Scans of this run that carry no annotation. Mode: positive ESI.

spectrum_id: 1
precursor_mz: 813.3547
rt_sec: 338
peak_list:
  177.1165: 0.095
  251.1822: 0.125
  692.3612: 0.078
  693.3131: 0.129
  751.3489: 0.088
  752.3483: 0.113
  753.3320: 0.168
  794.4730: 0.085
  811.3689: 0.431
  813.3522: 1.000

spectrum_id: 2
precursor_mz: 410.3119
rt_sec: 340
peak_list:
  171.1380: 0.028
  199.1708: 1.000
  200.1738: 0.149
  393.2849: 0.127
  394.2867: 0.030
  410.3141: 0.030

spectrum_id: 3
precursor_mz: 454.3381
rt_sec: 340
peak_list:
  133.0898: 0.024
  199.1704: 1.000
  200.1740: 0.136
  437.3113: 0.175
  438.3151: 0.043
  454.3389: 0.084

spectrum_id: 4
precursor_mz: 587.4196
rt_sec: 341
peak_list:
  89.0620: 0.044
  133.0872: 0.043
  177.1142: 0.023
  199.1705: 1.000
  200.1745: 0.121
  569.3885: 0.159
  570.3948: 0.047
  587.4183: 0.141

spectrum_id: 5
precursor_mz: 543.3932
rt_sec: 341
peak_list:
  89.0620: 0.046
  133.0872: 0.041
  199.1707: 1.000
  200.1745: 0.135
  525.3642: 0.173
  526.3671: 0.046
  543.3931: 0.080

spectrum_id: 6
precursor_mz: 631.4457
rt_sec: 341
peak_list:
  89.0616: 0.049
  133.0870: 0.057
  177.1136: 0.021
  199.1705: 1.000
  200.1736: 0.124
  613.4155: 0.118
  614.4200: 0.038
  631.4452: 0.152

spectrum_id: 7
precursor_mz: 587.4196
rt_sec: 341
peak_list:
  89.0617: 0.051
  133.0878: 0.059
  177.1136: 0.030
  199.1705: 1.000
  200.1739: 0.123
  569.3893: 0.233
  570.3939: 0.070
  587.4191: 0.189

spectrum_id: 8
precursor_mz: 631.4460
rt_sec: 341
peak_list:
  89.0623: 0.048
  133.0871: 0.059
  177.1127: 0.025
  199.1707: 1.000
  200.1741: 0.126
  613.4161: 0.133
  614.4210: 0.039
  631.4448: 0.180

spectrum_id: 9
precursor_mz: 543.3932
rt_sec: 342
peak_list:
  89.0618: 0.038
  133.0875: 0.036
  199.1705: 1.000
  200.1744: 0.123
  525.3636: 0.185
  526.3675: 0.056
  543.3942: 0.095

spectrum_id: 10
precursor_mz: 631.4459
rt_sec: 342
peak_list:
  89.0619: 0.055
  133.0873: 0.061
  177.1132: 0.021
  199.1706: 1.000
  200.1743: 0.126
  613.4153: 0.120
  614.4187: 0.038
  631.4445: 0.139

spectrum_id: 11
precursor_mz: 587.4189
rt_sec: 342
peak_list:
  89.0621: 0.049
  133.0876: 0.052
  199.1704: 1.000
  200.1739: 0.137
  569.3896: 0.162
  570.3943: 0.046
  587.4202: 0.141

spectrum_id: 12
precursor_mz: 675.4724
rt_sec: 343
peak_list:
  89.0626: 0.075
  133.0872: 0.063
  177.1125: 0.029
  199.1705: 1.000
  200.1748: 0.117
  657.4424: 0.099
  658.4421: 0.044
  675.4726: 0.163

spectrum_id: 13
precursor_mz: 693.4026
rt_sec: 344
peak_list:
  89.0620: 0.025
  171.1445: 0.021
  199.1706: 0.054
  200.1780: 0.025
  369.2210: 0.018
  371.1651: 0.100
  635.3984: 0.062
  690.4451: 0.037
  691.4606: 0.081
  693.4033: 1.000

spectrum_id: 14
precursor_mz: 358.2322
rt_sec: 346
peak_list:
  79.0565: 0.131
  81.0731: 0.145
  93.0718: 0.159
  107.0875: 0.289
  109.1058: 0.134
  121.1031: 0.548
  135.1210: 0.170
  177.1634: 1.000
  237.1854: 0.270
  297.2064: 0.270

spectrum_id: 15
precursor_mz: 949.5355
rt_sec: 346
peak_list:
  89.0623: 0.075
  133.0872: 0.116
  177.1148: 0.086
  826.5809: 0.048
  864.6179: 0.071
  865.6371: 0.224
  866.6379: 0.080
  869.5769: 1.000
  870.5867: 0.455
  871.5919: 0.134

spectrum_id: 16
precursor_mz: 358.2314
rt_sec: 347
peak_list:
  81.0720: 0.198
  93.0721: 0.167
  95.0870: 0.403
  107.0863: 0.279
  121.1038: 0.428
  135.1186: 0.323
  177.1653: 1.000
  178.1671: 0.171
  237.1864: 0.317
  297.2064: 0.252

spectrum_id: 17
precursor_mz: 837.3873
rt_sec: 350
peak_list:
  177.1115: 0.079
  209.1327: 0.077
  737.5030: 1.000
  738.5023: 0.562
  739.5203: 0.083
  759.5521: 0.317
  760.5599: 0.114
  777.3702: 0.073
  778.3738: 0.072
  837.3871: 0.498

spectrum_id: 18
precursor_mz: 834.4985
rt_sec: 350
peak_list:
  133.0676: 0.058
  133.0870: 0.059
  173.1470: 0.043
  277.1128: 0.045
  335.2408: 0.048
  733.5532: 0.059
  737.5030: 1.000
  738.5113: 0.411
  739.4904: 0.050
  777.3673: 0.079

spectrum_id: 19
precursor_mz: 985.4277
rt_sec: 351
peak_list:
  167.0881: 0.196
  206.1042: 0.192
  363.2366: 0.168
  803.3979: 0.186
  908.6432: 0.309
  909.6487: 0.340
  925.4000: 0.512
  981.4682: 0.265
  983.4381: 0.818
  985.4265: 1.000

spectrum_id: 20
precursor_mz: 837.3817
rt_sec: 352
peak_list:
  117.0711: 0.058
  337.2362: 0.056
  339.2277: 0.058
  737.5025: 1.000
  738.5059: 0.649
  739.5034: 0.161
  759.5436: 0.148
  760.5397: 0.068
  777.3690: 0.085
  837.3913: 0.318

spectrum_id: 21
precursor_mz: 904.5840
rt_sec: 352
peak_list:
  133.0875: 0.158
  171.1402: 0.362
  215.1307: 0.430
  216.1378: 0.088
  820.5934: 0.158
  821.6149: 0.134
  825.5548: 1.000
  826.5582: 0.352
  827.5635: 0.202
  904.5864: 0.217

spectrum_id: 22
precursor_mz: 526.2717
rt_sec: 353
peak_list:
  147.1201: 0.134
  203.1822: 0.178
  204.1846: 0.108
  345.2049: 0.334
  405.2260: 0.695
  465.2460: 0.789
  466.2600: 0.217
  523.2883: 0.472
  524.2919: 0.218
  526.2680: 1.000

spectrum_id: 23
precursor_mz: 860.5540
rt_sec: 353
peak_list:
  89.0644: 0.094
  171.1398: 1.000
  215.1288: 0.536
  323.2617: 0.119
  776.5743: 0.245
  777.5710: 0.210
  781.5218: 0.680
  782.5269: 0.435
  783.5443: 0.149
  860.5616: 0.507

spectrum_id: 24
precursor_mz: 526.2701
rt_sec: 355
peak_list:
  133.0892: 0.141
  147.1201: 0.136
  203.1818: 0.276
  345.2043: 0.228
  405.2255: 0.511
  406.2282: 0.134
  465.2477: 0.759
  466.2481: 0.149
  523.2924: 0.286
  526.2701: 1.000

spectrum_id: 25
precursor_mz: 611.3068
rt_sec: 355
peak_list:
  289.2202: 0.089
  429.2599: 0.134
  489.2767: 0.127
  491.2621: 0.123
  549.2952: 0.116
  550.2999: 0.100
  551.2825: 0.209
  608.3190: 0.135
  609.3216: 0.749
  611.3072: 1.000

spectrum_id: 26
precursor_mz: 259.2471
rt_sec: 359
peak_list:
  90.0549: 0.022
  212.2381: 0.167
  213.2430: 0.025
  230.2489: 1.000
  231.2550: 0.090
  240.2323: 0.442
  241.2356: 0.064
  259.2480: 0.334

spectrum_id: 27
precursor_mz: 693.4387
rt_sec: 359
peak_list:
  157.1014: 0.043
  507.2776: 0.049
  633.3215: 0.049
  635.3467: 0.062
  637.3150: 0.070
  641.9186: 0.044
  689.4496: 0.056
  690.4489: 0.141
  691.4503: 0.088
  693.4407: 1.000

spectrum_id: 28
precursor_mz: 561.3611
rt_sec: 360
peak_list:
  89.0625: 0.068
  133.0858: 0.065
  177.1138: 0.034
  203.1776: 0.028
  213.1845: 0.028
  509.8560: 0.052
  512.3259: 0.171
  512.8266: 0.127
  558.3655: 0.060
  561.3602: 1.000

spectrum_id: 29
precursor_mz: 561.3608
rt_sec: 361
peak_list:
  87.0468: 0.065
  89.0614: 0.068
  133.0881: 0.093
  177.1136: 0.060
  509.8404: 0.102
  512.3270: 0.378
  512.8278: 0.252
  558.3699: 0.053
  559.3778: 0.120
  561.3621: 1.000

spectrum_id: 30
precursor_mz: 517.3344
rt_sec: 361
peak_list:
  89.0623: 0.102
  119.0889: 0.074
  258.2441: 0.133
  443.2746: 0.077
  457.8092: 0.056
  468.3003: 0.404
  468.7962: 0.193
  514.3076: 0.128
  515.3562: 0.108
  517.3333: 1.000

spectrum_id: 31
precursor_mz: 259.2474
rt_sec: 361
peak_list:
  90.0554: 0.023
  212.2383: 0.120
  230.2488: 1.000
  231.2503: 0.161
  240.2324: 0.519
  241.2336: 0.064
  259.2466: 0.305

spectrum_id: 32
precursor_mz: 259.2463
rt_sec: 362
peak_list:
  85.1052: 0.021
  212.2388: 0.112
  213.2401: 0.036
  230.2485: 1.000
  231.2509: 0.130
  240.2319: 0.503
  241.2361: 0.087
  259.2493: 0.323

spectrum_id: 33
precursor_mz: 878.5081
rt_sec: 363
peak_list:
  763.5124: 0.055
  777.5717: 0.034
  778.5582: 0.020
  781.5286: 1.000
  782.5290: 0.557
  783.5293: 0.116
  861.4739: 0.020

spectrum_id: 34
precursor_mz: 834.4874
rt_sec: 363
peak_list:
  89.0618: 0.036
  133.0886: 0.030
  209.1356: 0.025
  279.2134: 0.056
  719.4946: 0.036
  737.5017: 1.000
  738.5037: 0.356
  739.5060: 0.064
  759.3834: 0.032
  830.5052: 0.025

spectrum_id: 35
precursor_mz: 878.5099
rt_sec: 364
peak_list:
  131.0716: 0.028
  133.0877: 0.060
  177.1168: 0.036
  777.5836: 0.030
  781.5281: 1.000
  782.5338: 0.411
  783.5359: 0.125
  784.5355: 0.026
  803.5734: 0.075

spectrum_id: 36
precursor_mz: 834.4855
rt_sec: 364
peak_list:
  133.0864: 0.036
  227.2018: 0.034
  279.2096: 0.052
  280.2144: 0.043
  737.5023: 1.000
  738.5045: 0.309
  739.5141: 0.134
  759.3799: 0.030
  759.5495: 0.050
  830.9943: 0.049

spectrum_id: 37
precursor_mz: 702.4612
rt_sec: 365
peak_list:
  89.0631: 0.217
  133.0870: 0.275
  173.1361: 0.153
  177.1111: 0.239
  199.1709: 1.000
  221.1488: 0.135
  227.2018: 0.158
  699.3542: 0.192
  699.4334: 0.168
  702.4679: 0.719

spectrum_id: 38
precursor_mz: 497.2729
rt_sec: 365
peak_list:
  85.1051: 0.116
  89.0640: 0.238
  90.0627: 0.115
  243.1667: 0.113
  437.2519: 0.144
  446.2863: 0.455
  446.7894: 0.253
  447.2935: 0.109
  494.2513: 0.120
  497.2715: 1.000

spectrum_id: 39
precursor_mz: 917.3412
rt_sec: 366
peak_list:
  149.0251: 0.230
  193.0500: 0.194
  385.0895: 0.106
  577.1326: 1.000
  578.1386: 0.243
  579.1470: 0.087
  820.5964: 0.053
  821.6003: 0.041
  825.5517: 0.199
  826.5497: 0.058

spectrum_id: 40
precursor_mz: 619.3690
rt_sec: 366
peak_list:
  89.0617: 0.100
  245.9387: 0.170
  393.9702: 0.183
  415.9712: 0.107
  475.9936: 0.117
  477.9887: 0.173
  540.0042: 0.333
  558.0185: 0.097
  617.3890: 0.103
  619.3666: 1.000

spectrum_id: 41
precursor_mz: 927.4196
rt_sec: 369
peak_list:
  133.0865: 0.081
  305.2257: 0.078
  567.2875: 0.067
  807.3853: 0.104
  867.4023: 0.204
  868.3942: 0.118
  923.5899: 0.083
  925.4459: 0.315
  925.5424: 0.106
  927.4230: 1.000

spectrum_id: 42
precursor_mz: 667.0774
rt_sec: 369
peak_list:
  89.0611: 0.675
  133.0871: 0.487
  166.0908: 0.215
  177.1122: 0.439
  221.1407: 0.234
  291.2327: 0.210
  589.4306: 0.570
  590.4310: 0.295
  665.4219: 0.621
  667.0797: 1.000

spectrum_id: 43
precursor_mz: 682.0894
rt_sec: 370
peak_list:
  89.0618: 0.551
  133.0872: 0.591
  177.1130: 0.303
  188.1052: 0.223
  221.1399: 0.280
  265.1661: 0.229
  291.2339: 0.272
  680.0953: 0.434
  680.4337: 0.327
  682.0868: 1.000

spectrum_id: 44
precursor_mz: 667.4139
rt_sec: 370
peak_list:
  85.1043: 0.252
  89.0611: 0.711
  133.0871: 0.700
  166.0896: 0.278
  177.1140: 0.502
  221.1397: 0.240
  589.4315: 0.363
  665.4244: 0.556
  665.7584: 0.572
  667.4083: 1.000

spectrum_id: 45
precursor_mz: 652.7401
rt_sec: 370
peak_list:
  87.0462: 0.258
  89.0627: 1.000
  133.0879: 0.732
  177.1135: 0.661
  221.1401: 0.268
  291.2314: 0.254
  646.7223: 0.251
  650.7435: 0.299
  651.0823: 0.377
  652.7346: 0.714

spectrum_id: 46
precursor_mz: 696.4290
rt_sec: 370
peak_list:
  89.0617: 0.972
  133.0877: 0.893
  144.0785: 0.285
  177.1107: 0.402
  188.1052: 0.289
  247.2046: 0.381
  291.2295: 0.316
  637.3207: 0.703
  694.7715: 0.739
  696.4271: 1.000

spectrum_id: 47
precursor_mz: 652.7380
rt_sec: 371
peak_list:
  85.1030: 0.226
  89.0618: 0.551
  133.0871: 1.000
  177.1131: 0.427
  221.1402: 0.348
  254.1442: 0.212
  291.2318: 0.234
  650.7514: 0.464
  651.0792: 0.438
  652.7361: 0.960

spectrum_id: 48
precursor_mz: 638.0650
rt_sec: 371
peak_list:
  89.0616: 0.781
  133.0876: 0.886
  166.0914: 0.253
  177.1137: 0.708
  221.1377: 0.350
  247.2074: 0.292
  630.3947: 0.265
  636.0742: 0.521
  636.4115: 0.510
  638.0593: 1.000

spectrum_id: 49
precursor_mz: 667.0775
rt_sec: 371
peak_list:
  89.0620: 0.946
  133.0880: 0.934
  166.0938: 0.341
  177.1141: 0.766
  291.2335: 0.431
  451.2324: 0.306
  589.4236: 0.289
  659.7473: 0.260
  665.4219: 0.535
  667.0775: 1.000

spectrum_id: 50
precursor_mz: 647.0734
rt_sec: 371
peak_list:
  85.1040: 0.212
  87.0459: 0.194
  89.0621: 0.688
  121.0668: 0.266
  124.0823: 0.191
  133.0878: 1.000
  155.1006: 0.199
  177.1129: 0.547
  199.1259: 0.212
  221.1387: 0.259

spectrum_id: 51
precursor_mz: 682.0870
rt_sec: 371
peak_list:
  89.0614: 0.937
  133.0871: 1.000
  144.0776: 0.273
  166.0942: 0.287
  177.1128: 0.666
  227.2013: 0.257
  247.2059: 0.298
  680.0977: 0.465
  680.4331: 0.458
  682.0790: 0.933

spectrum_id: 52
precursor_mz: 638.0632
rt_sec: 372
peak_list:
  85.1038: 0.244
  89.0622: 0.835
  133.0877: 0.890
  177.1135: 0.639
  221.1377: 0.218
  247.2054: 0.227
  291.2314: 0.236
  636.0692: 0.387
  636.4052: 0.493
  638.0591: 1.000

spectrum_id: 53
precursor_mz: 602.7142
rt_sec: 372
peak_list:
  85.1031: 0.275
  89.0617: 0.827
  121.0662: 0.227
  124.0826: 0.271
  133.0875: 1.000
  155.0994: 0.243
  177.1129: 0.564
  199.1272: 0.281
  221.1399: 0.407
  247.2058: 0.201

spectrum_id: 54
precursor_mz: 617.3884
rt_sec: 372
peak_list:
  87.0463: 0.177
  89.0619: 0.839
  121.0672: 0.223
  124.0823: 0.209
  133.0876: 1.000
  155.1001: 0.169
  165.0918: 0.183
  177.1131: 0.622
  199.1273: 0.199
  221.1397: 0.256

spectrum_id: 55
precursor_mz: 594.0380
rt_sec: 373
peak_list:
  85.1034: 0.281
  89.0617: 1.000
  121.0666: 0.261
  133.0878: 0.745
  166.0917: 0.267
  177.1138: 0.516
  221.1393: 0.291
  227.2019: 0.252
  247.2067: 0.260
  594.0302: 0.424

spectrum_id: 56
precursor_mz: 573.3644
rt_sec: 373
peak_list:
  89.0618: 0.976
  102.0701: 0.263
  121.0662: 0.328
  124.0824: 0.278
  133.0872: 1.000
  146.0949: 0.255
  155.1002: 0.378
  177.1135: 0.694
  221.1388: 0.292
  227.2013: 0.276

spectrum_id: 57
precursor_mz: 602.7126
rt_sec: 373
peak_list:
  89.0619: 0.931
  121.0658: 0.231
  124.0824: 0.328
  133.0874: 1.000
  155.1012: 0.244
  165.0931: 0.215
  177.1131: 0.863
  221.1390: 0.334
  247.2065: 0.254
  291.2326: 0.211

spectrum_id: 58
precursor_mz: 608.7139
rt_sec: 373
peak_list:
  85.1036: 0.350
  89.0622: 0.768
  121.0662: 0.339
  133.0870: 1.000
  177.1139: 0.719
  221.1402: 0.395
  247.2038: 0.273
  291.2324: 0.289
  451.2319: 0.275
  608.7083: 0.551

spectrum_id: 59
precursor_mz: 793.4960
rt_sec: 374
peak_list:
  89.0620: 0.290
  133.0878: 0.420
  177.1142: 0.238
  221.1390: 0.144
  227.2027: 0.247
  265.1646: 0.120
  291.2334: 0.138
  790.5538: 0.120
  790.9972: 1.000
  791.4982: 0.848

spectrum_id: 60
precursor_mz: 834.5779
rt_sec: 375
peak_list:
  89.0620: 0.081
  133.0875: 0.096
  177.1143: 0.029
  227.2017: 1.000
  228.2052: 0.145
  639.3569: 0.025
  817.5496: 0.033
  834.5776: 0.544

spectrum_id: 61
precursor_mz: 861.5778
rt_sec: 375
peak_list:
  89.0619: 0.081
  133.0875: 0.108
  177.1138: 0.050
  227.2019: 1.000
  228.2049: 0.150
  359.2773: 0.025
  859.5146: 0.059
  860.0176: 0.045
  861.5769: 0.232

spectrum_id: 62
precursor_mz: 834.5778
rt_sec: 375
peak_list:
  89.0623: 0.053
  133.0873: 0.082
  177.1136: 0.032
  227.2019: 1.000
  228.2054: 0.139
  639.3576: 0.020
  817.5504: 0.036
  834.5770: 0.540

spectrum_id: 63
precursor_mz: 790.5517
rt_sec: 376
peak_list:
  89.0614: 0.071
  133.0876: 0.074
  177.1133: 0.034
  227.2019: 1.000
  228.2054: 0.143
  729.5027: 0.020
  773.5259: 0.036
  790.5529: 0.460

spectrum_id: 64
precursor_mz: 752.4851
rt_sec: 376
peak_list:
  227.2015: 0.017
  228.2060: 0.014
  551.3050: 0.029
  752.4856: 1.000

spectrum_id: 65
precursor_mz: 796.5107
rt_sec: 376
peak_list:
  227.2014: 0.026
  228.2053: 0.020
  595.3322: 0.024
  792.5602: 0.026
  796.5110: 1.000

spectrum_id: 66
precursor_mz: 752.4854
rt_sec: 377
peak_list:
  227.2021: 0.023
  228.2059: 0.015
  551.3032: 0.026
  752.4853: 1.000

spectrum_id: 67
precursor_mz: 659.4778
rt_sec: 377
peak_list:
  89.0620: 0.057
  133.0876: 0.060
  177.1132: 0.034
  227.2020: 1.000
  228.2052: 0.151
  463.2517: 0.022
  641.4470: 0.114
  642.4517: 0.047
  659.4766: 0.200

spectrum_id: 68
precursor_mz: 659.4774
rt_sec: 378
peak_list:
  89.0618: 0.055
  133.0875: 0.068
  177.1136: 0.041
  227.2020: 1.000
  228.2055: 0.156
  463.2525: 0.025
  641.4474: 0.149
  642.4516: 0.050
  659.4775: 0.245

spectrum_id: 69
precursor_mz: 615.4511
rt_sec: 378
peak_list:
  89.0623: 0.049
  133.0873: 0.062
  177.1129: 0.029
  227.2020: 1.000
  228.2052: 0.165
  419.2258: 0.022
  597.4220: 0.136
  598.4266: 0.048
  615.4507: 0.135

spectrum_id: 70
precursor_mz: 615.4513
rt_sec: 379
peak_list:
  89.0623: 0.050
  133.0874: 0.053
  177.1136: 0.034
  227.2018: 1.000
  228.2050: 0.165
  597.4217: 0.172
  598.4257: 0.061
  615.4508: 0.188

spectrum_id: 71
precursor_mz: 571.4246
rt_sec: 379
peak_list:
  89.0620: 0.037
  133.0878: 0.044
  177.1134: 0.020
  227.2017: 1.000
  228.2053: 0.154
  553.3954: 0.146
  554.3990: 0.052
  571.4244: 0.096

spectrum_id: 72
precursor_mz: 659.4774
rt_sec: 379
peak_list:
  89.0616: 0.054
  133.0871: 0.062
  177.1131: 0.027
  227.2019: 1.000
  228.2057: 0.167
  229.2083: 0.022
  597.4215: 0.044
  641.4468: 0.108
  642.4517: 0.044
  659.4764: 0.164

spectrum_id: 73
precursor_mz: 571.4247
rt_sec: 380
peak_list:
  89.0622: 0.035
  133.0880: 0.040
  227.2020: 1.000
  228.2057: 0.166
  553.3954: 0.127
  554.3992: 0.043
  571.4248: 0.083

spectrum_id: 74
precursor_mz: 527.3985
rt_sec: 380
peak_list:
  89.0620: 0.032
  133.0876: 0.032
  227.2019: 1.000
  228.2058: 0.162
  509.3689: 0.177
  510.3734: 0.047
  527.3998: 0.054

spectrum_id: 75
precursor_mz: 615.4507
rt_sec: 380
peak_list:
  89.0620: 0.047
  133.0879: 0.046
  177.1142: 0.024
  227.2020: 1.000
  228.2055: 0.156
  553.3940: 0.027
  597.4211: 0.106
  598.4237: 0.030
  615.4507: 0.113

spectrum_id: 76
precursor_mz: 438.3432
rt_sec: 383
peak_list:
  227.2018: 1.000
  228.2048: 0.173
  421.3167: 0.128
  438.3433: 0.028

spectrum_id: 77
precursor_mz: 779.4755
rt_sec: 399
peak_list:
  133.0878: 0.020
  177.1141: 0.020
  227.1996: 0.068
  228.2063: 0.063
  678.4890: 0.022
  723.3920: 0.023
  775.5294: 0.083
  776.5265: 0.047
  777.4869: 0.058
  779.4763: 1.000

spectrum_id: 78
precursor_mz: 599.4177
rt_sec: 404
peak_list:
  89.0612: 0.040
  133.0873: 0.039
  227.2021: 1.000
  228.2053: 0.182
  229.2047: 0.026
  255.2327: 0.070
  599.4190: 0.196

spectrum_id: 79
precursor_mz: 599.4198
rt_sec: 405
peak_list:
  89.0610: 0.036
  133.0875: 0.042
  227.2022: 1.000
  228.2045: 0.180
  255.2354: 0.064
  256.2392: 0.023
  597.3833: 0.021
  599.4203: 0.160

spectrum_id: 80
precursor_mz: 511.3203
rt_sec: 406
peak_list:
  89.0611: 0.127
  133.0875: 0.117
  177.1131: 0.056
  227.2019: 0.436
  228.2061: 0.057
  255.2327: 0.774
  256.2366: 0.141
  500.8235: 0.035
  509.3073: 0.046
  511.3186: 1.000

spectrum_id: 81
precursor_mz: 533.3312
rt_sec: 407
peak_list:
  133.0860: 0.058
  177.1144: 0.067
  227.2005: 0.192
  255.2332: 0.624
  256.2347: 0.151
  530.3065: 0.132
  531.3040: 0.104
  531.3606: 0.196
  531.3743: 0.197
  533.3320: 1.000

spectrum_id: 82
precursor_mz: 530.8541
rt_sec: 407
peak_list:
  89.0610: 0.081
  133.0867: 0.105
  188.1048: 0.038
  232.1319: 0.058
  255.2323: 0.883
  256.2374: 0.147
  457.2799: 0.150
  522.8384: 0.080
  529.3001: 1.000
  530.8495: 0.146

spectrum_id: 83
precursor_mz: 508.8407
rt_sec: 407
peak_list:
  89.0614: 0.112
  133.0881: 0.076
  177.1157: 0.048
  227.2012: 0.751
  228.2044: 0.113
  255.2330: 1.000
  256.2373: 0.169
  500.3311: 0.059
  507.2979: 0.068
  508.8427: 0.057

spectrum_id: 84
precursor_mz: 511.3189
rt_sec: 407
peak_list:
  89.0621: 0.085
  133.0869: 0.077
  177.1149: 0.039
  227.2023: 1.000
  228.2063: 0.105
  255.2323: 0.666
  256.2355: 0.131
  465.3454: 0.027
  500.8363: 0.030
  511.3176: 0.931

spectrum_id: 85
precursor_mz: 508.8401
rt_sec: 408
peak_list:
  89.0642: 0.058
  133.0870: 0.087
  144.0786: 0.033
  227.2017: 1.000
  228.2054: 0.146
  255.2329: 0.821
  256.2349: 0.143
  465.3414: 0.038
  507.2954: 0.075
  508.8386: 0.034

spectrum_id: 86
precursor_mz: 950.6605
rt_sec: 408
peak_list:
  89.0608: 0.052
  133.0882: 0.111
  177.1124: 0.051
  255.2334: 1.000
  256.2370: 0.124
  727.4102: 0.023
  933.6332: 0.027
  950.6599: 0.517

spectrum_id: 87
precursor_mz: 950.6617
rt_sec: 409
peak_list:
  87.0454: 0.029
  89.0619: 0.077
  133.0872: 0.090
  177.1122: 0.041
  255.2332: 1.000
  256.2347: 0.144
  257.2407: 0.022
  950.6602: 0.503

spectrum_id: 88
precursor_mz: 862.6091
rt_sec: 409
peak_list:
  89.0615: 0.055
  133.0875: 0.068
  177.1144: 0.035
  255.2331: 1.000
  256.2364: 0.172
  639.3543: 0.024
  862.6103: 0.462

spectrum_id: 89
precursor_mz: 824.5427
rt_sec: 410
peak_list:
  255.2336: 0.027
  256.2364: 0.020
  595.3316: 0.020
  820.5913: 0.019
  824.5431: 1.000

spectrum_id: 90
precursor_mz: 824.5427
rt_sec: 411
peak_list:
  255.2335: 0.026
  256.2365: 0.021
  595.3323: 0.023
  820.5889: 0.021
  821.5955: 0.012
  824.5432: 1.000

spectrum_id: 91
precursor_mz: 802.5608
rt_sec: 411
peak_list:
  89.0618: 0.048
  133.0871: 0.076
  177.1138: 0.050
  255.2331: 1.000
  256.2362: 0.160
  387.3111: 0.025
  802.5615: 0.073

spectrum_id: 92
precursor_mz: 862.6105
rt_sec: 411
peak_list:
  89.0617: 0.055
  133.0878: 0.080
  177.1126: 0.036
  255.2332: 1.000
  256.2370: 0.186
  257.2386: 0.026
  845.5770: 0.027
  862.6089: 0.428

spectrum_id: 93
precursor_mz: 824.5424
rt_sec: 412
peak_list:
  255.2350: 0.027
  256.2362: 0.023
  595.3307: 0.027
  820.5875: 0.019
  824.5427: 1.000

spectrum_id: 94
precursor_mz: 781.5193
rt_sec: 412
peak_list:
  779.5129: 1.000
  781.5200: 0.112

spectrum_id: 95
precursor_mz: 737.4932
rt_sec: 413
peak_list:
  735.4874: 1.000
  737.4935: 0.107

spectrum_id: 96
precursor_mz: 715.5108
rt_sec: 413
peak_list:
  89.0621: 0.058
  133.0875: 0.074
  177.1129: 0.045
  255.2330: 1.000
  256.2366: 0.175
  387.3109: 0.025
  713.5040: 0.125

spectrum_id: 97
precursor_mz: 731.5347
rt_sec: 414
peak_list:
  89.0619: 0.057
  133.0878: 0.064
  255.2331: 1.000
  256.2365: 0.175
  507.2778: 0.028
  713.5038: 0.071
  714.5094: 0.025
  731.5355: 0.183

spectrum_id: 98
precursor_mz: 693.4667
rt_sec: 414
peak_list:
  691.4611: 1.000
  693.4673: 0.102

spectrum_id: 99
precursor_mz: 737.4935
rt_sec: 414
peak_list:
  735.4874: 1.000
  737.4937: 0.105

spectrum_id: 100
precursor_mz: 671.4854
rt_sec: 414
peak_list:
  89.0618: 0.050
  133.0873: 0.064
  177.1133: 0.042
  255.2332: 1.000
  256.2364: 0.172
  387.3113: 0.021
  669.4798: 0.103

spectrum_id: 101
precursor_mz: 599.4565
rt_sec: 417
peak_list:
  89.0621: 0.034
  133.0877: 0.041
  255.2331: 1.000
  256.2366: 0.170
  581.4250: 0.191
  582.4289: 0.059
  599.4552: 0.158

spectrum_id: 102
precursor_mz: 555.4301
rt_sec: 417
peak_list:
  89.0624: 0.024
  133.0878: 0.031
  255.2332: 1.000
  256.2367: 0.168
  537.4014: 0.157
  538.4019: 0.052
  555.4310: 0.069

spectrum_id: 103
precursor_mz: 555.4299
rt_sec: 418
peak_list:
  89.0619: 0.029
  133.0877: 0.034
  255.2331: 1.000
  256.2363: 0.175
  537.3992: 0.155
  538.4022: 0.047
  555.4279: 0.063

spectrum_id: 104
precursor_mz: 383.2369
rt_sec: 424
peak_list:
  99.0821: 0.370
  109.0989: 0.300
  119.0745: 0.400
  140.1552: 0.290
  291.9555: 0.310
  304.2990: 0.290
  322.8080: 0.390
  325.2726: 0.470
  381.2191: 0.350
  381.2595: 1.000

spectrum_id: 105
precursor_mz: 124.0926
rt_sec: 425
peak_list:
  83.0623: 0.108
  84.0479: 0.026
  108.0662: 0.027
  124.0891: 1.000

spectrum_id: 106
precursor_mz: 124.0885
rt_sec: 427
peak_list:
  83.0629: 0.030
  124.0889: 1.000

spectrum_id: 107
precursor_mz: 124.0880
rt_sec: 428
peak_list:
  83.0601: 0.037
  124.0884: 1.000

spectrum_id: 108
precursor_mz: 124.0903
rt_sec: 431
peak_list:
  83.0622: 0.023
  99.9483: 0.017
  124.0875: 1.000

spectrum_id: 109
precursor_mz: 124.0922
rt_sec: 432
peak_list:
  83.0581: 0.028
  107.0640: 0.041
  124.0885: 1.000

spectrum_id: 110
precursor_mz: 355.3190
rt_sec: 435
peak_list:
  79.0255: 0.119
  90.0566: 0.134
  99.0635: 0.161
  109.1021: 0.190
  314.2944: 0.113
  331.3038: 1.000
  332.3080: 0.140
  349.3175: 0.125
  353.2814: 0.119
  355.3209: 0.202

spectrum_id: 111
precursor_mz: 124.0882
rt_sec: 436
peak_list:
  83.0636: 0.048
  99.9495: 0.027
  113.9742: 0.051
  124.0881: 1.000

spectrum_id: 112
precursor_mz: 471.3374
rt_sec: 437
peak_list:
  133.0884: 0.720
  146.1191: 0.720
  151.1478: 1.000
  199.1655: 0.540
  237.2339: 0.560
  289.0956: 0.620
  303.1299: 0.640
  340.0831: 0.680
  357.2693: 0.680
  469.3095: 0.720

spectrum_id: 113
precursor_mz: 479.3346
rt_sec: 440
peak_list:
  87.0459: 0.064
  89.0618: 0.402
  124.0817: 0.069
  133.0862: 0.206
  177.1133: 0.178
  181.1558: 0.056
  265.1639: 0.084
  283.2623: 1.000
  284.2687: 0.161
  479.3332: 0.862

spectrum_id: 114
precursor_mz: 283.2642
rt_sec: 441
peak_list:
  93.0347: 0.078
  95.0856: 0.099
  113.0418: 0.096
  133.0819: 0.114
  241.8800: 0.072
  242.2888: 0.090
  243.1136: 0.057
  265.2498: 0.090
  281.2265: 0.090
  283.2661: 1.000

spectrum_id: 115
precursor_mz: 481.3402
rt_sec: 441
peak_list:
  89.0625: 0.174
  133.0868: 0.239
  155.1021: 0.048
  177.1127: 0.177
  221.1413: 0.043
  265.1667: 0.046
  283.2185: 0.027
  283.2644: 1.000
  284.2670: 0.200
  479.3358: 0.074

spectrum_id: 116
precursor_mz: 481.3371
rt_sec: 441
peak_list:
  80.0597: 0.028
  89.0621: 0.178
  133.0877: 0.192
  155.1028: 0.028
  177.1138: 0.147
  199.1277: 0.021
  221.1392: 0.041
  239.2367: 0.034
  283.2643: 1.000
  284.2680: 0.184

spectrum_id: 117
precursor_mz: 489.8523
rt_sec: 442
peak_list:
  89.0620: 0.115
  133.0879: 0.139
  144.0810: 0.059
  166.0926: 0.044
  177.1140: 0.056
  239.2377: 0.044
  255.2297: 0.034
  283.2643: 1.000
  284.2697: 0.191
  488.3000: 0.099

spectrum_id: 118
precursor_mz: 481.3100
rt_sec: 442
peak_list:
  89.0616: 0.151
  133.0872: 0.187
  155.1003: 0.022
  177.1133: 0.113
  221.1398: 0.031
  239.2366: 0.028
  283.2648: 0.821
  284.2681: 0.155
  285.2688: 0.029
  481.3076: 1.000

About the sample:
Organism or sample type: Homo sapiens
Instrument: maXis
Preparation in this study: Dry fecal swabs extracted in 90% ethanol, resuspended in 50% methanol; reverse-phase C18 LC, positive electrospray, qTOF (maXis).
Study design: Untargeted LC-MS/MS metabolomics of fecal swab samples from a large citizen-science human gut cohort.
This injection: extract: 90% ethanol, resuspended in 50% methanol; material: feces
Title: AmericanGut3K dataset
Repository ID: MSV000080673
